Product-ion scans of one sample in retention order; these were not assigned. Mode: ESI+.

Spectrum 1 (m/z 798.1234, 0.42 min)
160.0758: 1.000, 622.0286: 0.188, 177.1024: 0.158, 161.0786: 0.156, 623.0276: 0.029,
178.1066: 0.024

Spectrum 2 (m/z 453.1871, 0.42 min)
160.0760: 1.000, 245.0058: 0.613, 229.0335: 0.301, 177.1021: 0.099, 161.0786: 0.063,
247.0085: 0.060, 281.0190: 0.055, 247.1301: 0.054, 245.1051: 0.053, 133.0611: 0.042,
248.0553: 0.041, 143.0337: 0.038, 196.0108: 0.037, 219.0152: 0.037, 132.0832: 0.036,
158.9947: 0.036, 201.0028: 0.035, 230.0351: 0.034, 142.9984: 0.032

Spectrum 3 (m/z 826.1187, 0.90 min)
622.0289: 1.000, 188.0704: 0.243, 623.0313: 0.167, 205.0966: 0.140, 189.0733: 0.049,
146.0607: 0.020

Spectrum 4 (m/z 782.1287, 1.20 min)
144.0814: 1.000, 622.0278: 0.235, 161.1063: 0.228, 145.0848: 0.131, 623.0184: 0.053,
162.1071: 0.037, 309.0902: 0.028

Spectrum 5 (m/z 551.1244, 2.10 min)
163.0394: 1.000, 411.0634: 0.208, 195.0883: 0.203, 429.0670: 0.157, 164.0409: 0.104,
374.0762: 0.072, 145.0258: 0.058, 135.0436: 0.058, 273.0261: 0.055, 341.0500: 0.054,
393.0471: 0.054

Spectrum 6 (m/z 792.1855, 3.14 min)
409.1828: 1.000, 633.1407: 0.943, 331.0976: 0.272, 634.1505: 0.172, 207.1390: 0.135,
410.1858: 0.116, 303.0477: 0.103, 325.0327: 0.090, 427.1296: 0.083, 635.1418: 0.074,
487.0816: 0.072, 411.1623: 0.064

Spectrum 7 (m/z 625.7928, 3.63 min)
623.0311: 1.000, 622.0293: 0.512, 535.7619: 0.254, 624.0333: 0.175, 536.2630: 0.148,
540.0067: 0.104, 457.2057: 0.102, 541.0099: 0.101, 457.7090: 0.083, 536.7634: 0.061,
625.7990: 0.061, 477.9864: 0.053, 616.7880: 0.053, 558.0212: 0.047, 475.9920: 0.039,
592.3783: 0.039, 393.9717: 0.036, 455.9888: 0.034, 415.9702: 0.034, 289.9466: 0.033,
559.0204: 0.033, 413.9730: 0.032, 331.9564: 0.032, 478.9870: 0.031, 145.0483: 0.029,
542.0140: 0.025, 351.9560: 0.025, 476.9942: 0.024, 544.7651: 0.024, 290.9303: 0.022

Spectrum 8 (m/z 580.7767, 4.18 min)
550.7686: 1.000, 578.4050: 0.965, 551.2692: 0.691, 472.2094: 0.348, 541.7623: 0.317,
580.7769: 0.302, 551.7693: 0.192, 490.3519: 0.179, 472.7111: 0.179, 161.1308: 0.163,
255.2117: 0.152, 542.2639: 0.141, 127.0376: 0.131, 527.2444: 0.111, 527.7474: 0.106,
574.3806: 0.101, 435.2743: 0.096, 121.0656: 0.091, 430.3298: 0.085, 147.1153: 0.080,
145.0512: 0.079, 552.2691: 0.078, 560.3936: 0.075, 572.2776: 0.075, 163.0625: 0.070,
545.3536: 0.068, 491.3534: 0.067, 97.0272: 0.063, 85.0287: 0.061, 412.3230: 0.057,
473.2096: 0.057, 431.3384: 0.057, 273.2238: 0.053, 162.1344: 0.050, 571.7725: 0.050,
383.2923: 0.044

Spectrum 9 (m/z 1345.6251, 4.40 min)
415.3210: 1.000, 416.3246: 0.292, 577.3746: 0.125, 417.3326: 0.089, 295.1022: 0.068,
578.3787: 0.050, 163.0602: 0.040, 325.1137: 0.030, 401.3419: 0.026, 273.2209: 0.022,
579.3833: 0.021

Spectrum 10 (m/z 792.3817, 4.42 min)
760.3549: 1.000, 792.3816: 0.936, 761.3584: 0.576, 279.1713: 0.530, 470.2273: 0.447,
438.2048: 0.268, 235.1802: 0.249, 369.1454: 0.186, 591.3229: 0.179, 603.2801: 0.167,
559.2893: 0.159, 762.3530: 0.151, 471.2308: 0.150, 448.2242: 0.131, 635.3054: 0.127,
439.2019: 0.108, 604.2836: 0.105, 236.1836: 0.094, 742.3505: 0.094, 475.2041: 0.085,
337.1153: 0.078, 560.3033: 0.077, 716.3636: 0.073, 280.1766: 0.072, 506.2305: 0.072,
533.3134: 0.071, 592.3230: 0.069, 138.0906: 0.068, 631.2807: 0.067, 474.2079: 0.066,
717.3593: 0.063, 204.0696: 0.060, 700.3445: 0.059, 636.3209: 0.056, 261.1606: 0.051,
476.1786: 0.050

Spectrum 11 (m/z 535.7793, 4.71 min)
535.7785: 1.000, 430.3671: 0.103, 526.7753: 0.084, 527.2716: 0.079, 457.2097: 0.070,
431.3706: 0.034, 161.1335: 0.033, 457.7068: 0.032, 145.0489: 0.025, 414.3251: 0.022,
121.1028: 0.021, 470.2609: 0.021, 527.7839: 0.020, 255.2106: 0.017, 97.0281: 0.016,
133.1026: 0.015, 412.3599: 0.014, 469.7648: 0.014, 479.1430: 0.014, 115.0376: 0.014,
377.2275: 0.013, 140.1417: 0.013

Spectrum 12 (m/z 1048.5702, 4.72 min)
1048.5704: 1.000, 430.3775: 0.029

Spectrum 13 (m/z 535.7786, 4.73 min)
535.7800: 1.000, 526.7721: 0.151, 527.2734: 0.150, 430.3691: 0.119, 527.7748: 0.071,
255.2156: 0.062, 127.0384: 0.048, 458.2079: 0.047, 147.1169: 0.043, 454.7552: 0.041,
457.2145: 0.041, 115.0403: 0.040

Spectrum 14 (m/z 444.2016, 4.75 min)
165.0179: 1.000, 285.0761: 0.802, 286.0791: 0.169, 341.1387: 0.167, 183.0293: 0.134,
166.0208: 0.085, 221.0808: 0.073, 273.2219: 0.044, 255.2100: 0.042, 191.0330: 0.030,
412.3183: 0.023

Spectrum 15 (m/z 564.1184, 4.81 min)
273.0761: 1.000, 347.0436: 0.365, 365.0563: 0.362, 153.0180: 0.243, 274.0790: 0.169,
295.0591: 0.155, 329.0351: 0.150, 147.0441: 0.143, 366.0624: 0.110, 348.0492: 0.073,
311.0227: 0.061, 330.0376: 0.058, 303.0511: 0.057, 148.0494: 0.048, 559.0936: 0.046,
287.0265: 0.037, 323.0432: 0.037, 349.0503: 0.034, 289.0551: 0.034, 296.0650: 0.034,
305.0403: 0.033, 475.0695: 0.031, 119.0486: 0.024, 539.1014: 0.023, 321.0647: 0.022,
151.0402: 0.020

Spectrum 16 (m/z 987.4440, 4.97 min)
987.4431: 1.000

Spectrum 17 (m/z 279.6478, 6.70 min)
184.0729: 1.000, 124.9992: 0.949, 136.9293: 0.311, 240.1004: 0.301, 86.0971: 0.255,
216.9781: 0.220, 154.9420: 0.219, 181.0266: 0.218, 180.9560: 0.201, 172.9518: 0.160,
147.0445: 0.156, 104.1069: 0.153, 198.9677: 0.152, 112.9908: 0.151, 139.0329: 0.139,
257.1083: 0.109, 190.9676: 0.107, 128.9868: 0.105, 146.9966: 0.098, 223.0867: 0.091,
118.9223: 0.088

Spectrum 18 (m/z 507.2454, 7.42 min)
507.2465: 1.000, 170.9780: 0.374, 227.0062: 0.168, 461.2067: 0.143, 325.2179: 0.105,
124.9376: 0.100, 142.9468: 0.043

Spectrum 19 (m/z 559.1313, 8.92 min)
559.1305: 1.000, 357.0706: 0.034, 287.0025: 0.024, 301.0583: 0.023, 223.0639: 0.021,
225.0605: 0.017, 227.0403: 0.016, 299.0712: 0.014, 225.0389: 0.014, 302.0629: 0.014,
286.0112: 0.013

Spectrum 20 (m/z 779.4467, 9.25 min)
779.4468: 1.000, 653.4391: 0.989, 654.4384: 0.367, 317.1729: 0.087, 655.4481: 0.087,
671.4471: 0.081, 335.1833: 0.055, 499.2117: 0.053, 373.2038: 0.049, 374.2067: 0.047

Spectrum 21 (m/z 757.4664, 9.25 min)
277.1797: 1.000, 613.4446: 0.904, 614.4537: 0.404, 137.0596: 0.268, 278.1833: 0.234,
249.1860: 0.190, 631.4641: 0.128, 231.1749: 0.112, 615.4536: 0.107, 351.2176: 0.087,
295.1904: 0.081, 111.0449: 0.078, 337.2794: 0.077, 250.1882: 0.067, 338.2715: 0.065,
184.0735: 0.065, 183.0397: 0.048

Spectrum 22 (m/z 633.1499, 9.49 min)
633.1500: 1.000, 285.0085: 0.019, 355.0693: 0.016, 223.0596: 0.015, 357.0693: 0.013,
356.0724: 0.013, 225.0436: 0.011, 300.0602: 0.010, 361.0252: 0.009, 226.0459: 0.008,
299.0628: 0.008, 358.0720: 0.008, 359.0326: 0.008, 227.0414: 0.007, 283.0570: 0.006,
302.0594: 0.006

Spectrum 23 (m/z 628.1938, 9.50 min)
355.0710: 1.000, 223.0644: 0.535, 299.0615: 0.455, 285.0094: 0.400, 356.0718: 0.267,
225.0440: 0.259, 359.0274: 0.251, 300.0648: 0.237, 281.0532: 0.176, 357.0670: 0.144,
224.0676: 0.140, 371.1039: 0.118, 303.0186: 0.117, 301.0586: 0.097, 287.0058: 0.095,
360.0282: 0.091, 372.1023: 0.088, 297.0882: 0.080, 373.0854: 0.080, 207.0339: 0.076,
429.0866: 0.072

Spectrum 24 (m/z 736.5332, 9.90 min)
736.5331: 1.000, 277.1784: 0.033

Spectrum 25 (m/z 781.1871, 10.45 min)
781.1855: 1.000, 216.9251: 0.030, 184.0759: 0.027, 357.0631: 0.027, 355.0648: 0.025,
146.9870: 0.021, 226.9489: 0.020, 360.7607: 0.016

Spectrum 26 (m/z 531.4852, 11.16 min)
531.4866: 1.000, 90.9768: 0.066, 158.9632: 0.066, 195.9653: 0.055

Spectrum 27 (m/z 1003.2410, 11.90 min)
1003.2430: 1.000, 355.0730: 0.122, 356.0704: 0.101, 299.0620: 0.093, 359.0316: 0.054

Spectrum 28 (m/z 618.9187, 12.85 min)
540.0042: 1.000, 615.5719: 0.606, 558.0237: 0.552, 368.9529: 0.471, 158.9665: 0.461,
195.9712: 0.404, 386.9656: 0.391, 616.5808: 0.374, 393.9702: 0.370, 226.9526: 0.350,
477.9960: 0.280, 413.9702: 0.269

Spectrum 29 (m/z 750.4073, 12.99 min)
709.3792: 1.000, 710.3830: 0.501, 711.3858: 0.412, 712.3792: 0.204, 226.9521: 0.189,
747.4941: 0.097, 148.9978: 0.076, 317.8815: 0.067, 504.9234: 0.059, 216.9264: 0.058,
218.9170: 0.053

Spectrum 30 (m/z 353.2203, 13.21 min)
230.1412: 1.000, 148.0875: 0.467, 124.0870: 0.271, 231.1403: 0.157, 254.1440: 0.055,
149.0864: 0.049

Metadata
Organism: Solanum lycopersicum
Instrument: maXis
Preparation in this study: Ethanol-water (19:1) extraction of frozen solid tomato; C18 reverse-phase UHPLC on Bruker maXis Impact, positive ESI, MS and MS/MS.
Material: tomato fruit
Method: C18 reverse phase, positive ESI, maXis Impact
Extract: ethanol-water (19:1)
Treatment: fresh
Organic: yes
Strain: cherry tomato
Setting: Home Garden
Dataset: Sytem wide MS class 2018 Food group 2 tomato
Accession: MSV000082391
